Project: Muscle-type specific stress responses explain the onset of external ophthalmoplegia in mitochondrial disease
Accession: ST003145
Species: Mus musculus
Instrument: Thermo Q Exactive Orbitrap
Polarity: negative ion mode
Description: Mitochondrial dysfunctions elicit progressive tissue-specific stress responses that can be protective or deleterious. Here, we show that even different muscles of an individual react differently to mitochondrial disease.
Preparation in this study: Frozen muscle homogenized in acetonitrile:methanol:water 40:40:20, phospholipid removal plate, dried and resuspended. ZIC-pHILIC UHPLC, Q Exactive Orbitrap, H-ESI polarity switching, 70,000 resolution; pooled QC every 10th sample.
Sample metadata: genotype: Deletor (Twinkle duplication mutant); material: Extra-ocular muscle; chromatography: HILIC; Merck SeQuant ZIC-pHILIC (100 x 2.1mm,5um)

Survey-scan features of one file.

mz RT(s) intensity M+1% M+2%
154.064 168 4.1e5 - -
253.181 168 3.5e5 - -
312.299 168 2.1e5 - -
115.077 169 3.8e6 - -
169.124 169 6.8e5 - -
167.108 169 4.2e5 - -
206.057 169 3.7e5 - -
260.223 169 3.6e5 - -
165.056 169 3.1e5 - -
71.014 169 2.5e5 - -
183.103 170 4.3e6 11 -
300.182 170 2.1e6 - -
164.113 170 1.2e6 - -
157.105 170 9.4e5 22 -
165.092 170 4.9e5 - -
243.124 170 4.8e5 - -
153.092 170 3.9e5 - -
199.061 170 3.7e5 - -
329.197 170 1.9e5 - -
186.122 172 2.8e5 - -
331.140 172 2.8e5 - -
137.061 172 1.7e5 - -
145.123 173 1.1e6 - -
112.986 173 1.0e6 - -
149.090 173 7.2e5 - -
175.134 173 4.8e5 - -
163.061 173 4.6e5 - -
155.035 173 3.0e5 - -
189.113 173 3.0e5 - -
177.056 173 2.8e5 - -
237.125 174 7.3e5 - -
214.145 174 5.6e5 - -
237.134 174 3.6e5 - -
189.150 174 3.2e5 - -
254.116 175 1.4e6 - -
172.991 175 1.1e6 - -
149.061 175 6.0e5 - -
151.076 175 5.7e5 - -
202.109 175 4.7e5 - -
227.093 175 2.8e5 - -
127.040 175 1.9e5 - -
199.098 176 5.1e6 12 -
143.071 176 4.6e6 - -
190.145 176 4.6e6 8 -
257.176 176 4.0e6 16 -
181.087 176 2.9e6 - -
173.118 176 2.3e6 - -
187.098 176 2.0e6 - -
150.097 176 1.8e6 - -
168.030 176 1.4e6 - -
232.192 176 9.5e5 - -
301.202 176 8.6e5 - -
299.186 176 7.4e5 - -
215.092 176 6.6e5 - -
217.108 176 6.5e5 - -
141.092 176 6.3e5 - -
183.066 176 5.4e5 - -
125.061 176 5.3e5 - -
137.024 176 5.2e5 - -
206.082 176 5.2e5 - -
231.124 176 5.1e5 - -
135.045 176 4.9e5 - -
213.077 176 4.7e5 - -
245.139 176 4.5e5 - -
139.076 176 4.3e5 - -
120.067 176 3.4e5 - -
172.134 176 3.2e5 - -
161.082 176 2.4e5 - -
231.087 176 2.1e5 - -
169.087 177 4.3e6 9 -
171.066 177 3.7e6 10 -
229.144 177 2.7e6 - -
159.103 177 2.7e6 - -
131.071 177 2.1e6 - -
161.118 177 1.5e6 - -
143.090 177 1.3e6 - -
273.170 177 1.3e6 - -
121.578 177 1.1e6 - -
101.061 177 1.1e6 - -
128.586 177 1.1e6 - -
173.082 177 1.0e6 - -
201.077 177 9.5e5 - -
142.082 177 8.9e5 - -
136.082 177 8.7e5 - -
127.077 177 8.0e5 - -
261.134 177 7.6e5 - -
167.071 177 7.3e5 - -
190.054 177 7.3e5 - -
159.066 177 7.0e5 - -
271.155 177 6.3e5 - -
155.071 177 5.3e5 - -
407.280 177 5.3e5 - -
136.017 177 5.1e5 - -
241.145 177 4.7e5 - -
145.051 177 4.2e5 - -
187.061 177 4.1e5 - -
229.108 177 3.7e5 - -
230.176 177 3.6e5 - -
315.182 177 2.8e5 - -
60.981 179 5.2e6 - -
129.056 179 3.1e6 10 -
114.069 179 1.9e6 - -
264.137 179 1.9e6 - -
186.114 179 1.6e6 - -
145.087 179 1.6e6 - -
178.051 179 1.1e6 - -
117.056 179 1.0e6 - -
287.186 179 9.9e5 - -
115.040 179 7.7e5 - -
285.171 179 6.4e5 - -
259.155 179 6.2e5 - -
103.040 179 5.4e5 - -
157.051 179 4.9e5 - -
203.092 179 4.6e5 - -
233.103 179 4.5e5 - -
172.098 179 3.8e5 - -
263.105 179 3.4e5 - -
333.156 179 3.1e5 - -
80.965 180 5.5e5 - -
91.649 180 1.9e5 - -
89.025 182 5.1e6 - -
135.066 182 1.3e6 - -
156.013 182 4.4e5 - -
149.001 183 3.2e6 - -
169.098 183 3.1e5 - -
182.979 184 4.2e5 - -
57.034 185 5.5e5 - -
72.009 185 3.8e5 - -
85.030 187 6.3e5 - -
87.009 187 4.4e5 - -
107.061 187 3.4e5 - -
96.970 187 2.9e5 - -
157.123 188 6.9e5 - -
60.988 189 1.4e6 - -
242.007 189 3.1e5 - -
60.021 189 2.2e5 - -
166.054 190 1.3e6 - -
179.011 190 1.0e6 - -
147.066 190 2.7e5 - -
93.035 190 2.0e5 - -
197.058 191 4.1e5 - -
116.072 191 2.9e5 - -
127.076 191 1.7e5 - -
130.087 192 5.0e5 - -
137.024 194 2.1e5 - -
88.041 196 5.1e5 - -
255.226 196 2.8e5 - -
257.176 197 3.2e5 - -
102.056 197 3.1e5 - -
61.006 198 2.9e6 - -
60.942 198 4.7e5 - -
218.103 199 9.4e5 - -
60.022 201 1.8e5 - -
101.025 202 1.9e5 - -
128.084 203 3.2e5 - -
90.028 204 2.8e5 - -
299.259 204 2.1e5 - -
188.986 206 2.0e6 - -
75.007 206 1.3e6 - -
75.006 206 5.1e5 - -
293.176 206 2.3e5 - -
103.075 208 2.8e5 - -
60.981 209 3.4e6 - -
60.988 209 1.1e6 - -
60.968 211 1.7e5 - -
158.925 212 2.7e5 - -
72.009 214 2.2e5 - -
98.025 214 1.8e5 - -
117.020 214 1.7e5 - -
149.001 215 5.0e6 7 -
114.056 215 1.7e5 - -
61.006 216 4.0e6 - -
75.026 216 9.4e5 - -
75.006 216 9.0e5 - -
91.649 216 1.3e5 - -
98.950 217 1.8e5 - -
59.985 218 6.3e5 - -
89.061 219 2.0e6 - -
201.113 221 2.4e5 - -
125.061 221 2.4e5 - -
75.012 222 1.0e6 - -
84.009 222 4.9e5 - -
75.002 222 3.0e5 - -
75.015 222 2.0e5 - -
239.060 223 1.8e5 - -
257.239 224 1.6e5 - -
61.006 225 4.1e6 - -
165.041 225 2.4e5 - -
265.148 225 1.7e5 - -
93.035 226 1.9e5 - -
175.072 226 1.6e5 - -
57.034 226 1.1e5 - -
61.006 229 3.5e6 - -
75.027 229 1.0e6 - -
75.014 229 2.9e5 - -
171.139 230 1.7e5 - -
187.098 231 1.8e5 - -
62.997 232 4.0e6 - -
255.226 233 1.9e5 - -
162.903 233 1.5e5 - -
